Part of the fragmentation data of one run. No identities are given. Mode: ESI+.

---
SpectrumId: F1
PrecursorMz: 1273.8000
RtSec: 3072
mass: [1254.471,1180.334,1255.729,1251.132,1201.824,1237.523,1235.164,1223.225,1204.635,1248.537]
abundance: [999,712,669,595,542,528,457,435,414,384]

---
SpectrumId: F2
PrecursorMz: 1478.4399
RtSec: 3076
mass: [1452.576,1449.941,1432.345,1436.915,1447.040,1453.641,1429.611,1462.022,1326.356,1188.365]
abundance: [999,798,693,363,300,242,221,182,159,142]

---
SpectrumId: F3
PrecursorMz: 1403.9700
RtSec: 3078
mass: [1375.148,1358.050,1376.308,1372.760,1356.829,1363.600,1379.150,1314.563,1359.280,1249.684]
abundance: [999,679,552,371,354,308,306,303,245,240]

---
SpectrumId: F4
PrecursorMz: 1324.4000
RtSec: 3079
mass: [1321.994,1283.462,1288.906,1190.078,1287.938,1304.940,1190.997,1293.618,1252.810,1306.182]
abundance: [999,122,97,94,87,84,82,61,53,46]

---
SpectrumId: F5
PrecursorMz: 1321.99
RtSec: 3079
mass: [1321.993,1189.997,1090.085,1191.069,1077.977,989.996,1091.064,878.066,991.241,977.959]
abundance: [999,394,293,175,120,118,96,83,83,78]

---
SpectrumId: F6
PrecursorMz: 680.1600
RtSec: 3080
mass: [610.793,542.745,612.828,661.596,611.873,633.840,632.769,620.726,544.896,669.820]
abundance: [999,837,684,530,521,476,434,416,377,343]

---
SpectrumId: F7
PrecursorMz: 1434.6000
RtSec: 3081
mass: [1397.020,1387.061,1372.550,1404.599,1411.638,1403.873,1406.106,1301.068,1337.294,1310.891]
abundance: [999,340,277,277,258,253,241,231,223,211]

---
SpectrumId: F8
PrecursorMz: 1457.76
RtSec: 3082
mass: [1359.326,1357.368,1430.578,1426.604,1422.678,1433.163,1404.218,1419.038,1294.312,1423.531]
abundance: [999,935,676,626,605,420,377,355,322,317]

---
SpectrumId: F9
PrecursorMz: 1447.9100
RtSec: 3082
mass: [1387.916,1422.691,1398.244,1420.502,1429.542,1371.825,1403.897,1370.561,1415.423,1416.606]
abundance: [999,736,510,344,340,336,326,286,282,269]

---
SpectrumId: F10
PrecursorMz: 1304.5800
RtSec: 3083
mass: [1283.428,1284.958,1285.873,1273.681,1277.899,1226.598,1280.889,1084.048,1230.625,1287.277]
abundance: [999,376,350,346,329,325,324,252,235,207]

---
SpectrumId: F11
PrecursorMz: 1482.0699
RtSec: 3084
mass: [1354.508,1391.340,1434.979,1405.814,1437.136,1463.705,1459.794,1355.111,1438.996,1402.268]
abundance: [999,787,742,722,704,562,451,434,433,406]

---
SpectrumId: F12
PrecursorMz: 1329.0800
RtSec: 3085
mass: [1284.229,1308.731,1128.419,1311.478,1230.961,1303.806,1319.360,1228.534,1191.847,1271.751]
abundance: [999,851,800,617,557,543,490,482,465,453]

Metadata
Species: Prochlorococcus marinus
Instrument: LTQ XL
Preparation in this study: Total lipid extract of culture; LTQ XL mass spectrometry, positive ion mode.
Method: LTQ XL, positive mode
Extract: total lipid extract
Strain: MIT 9215
Material: culture cells
Study: Prochlorococcus marinus str. MIT 9215 TLE positive mode
Accession: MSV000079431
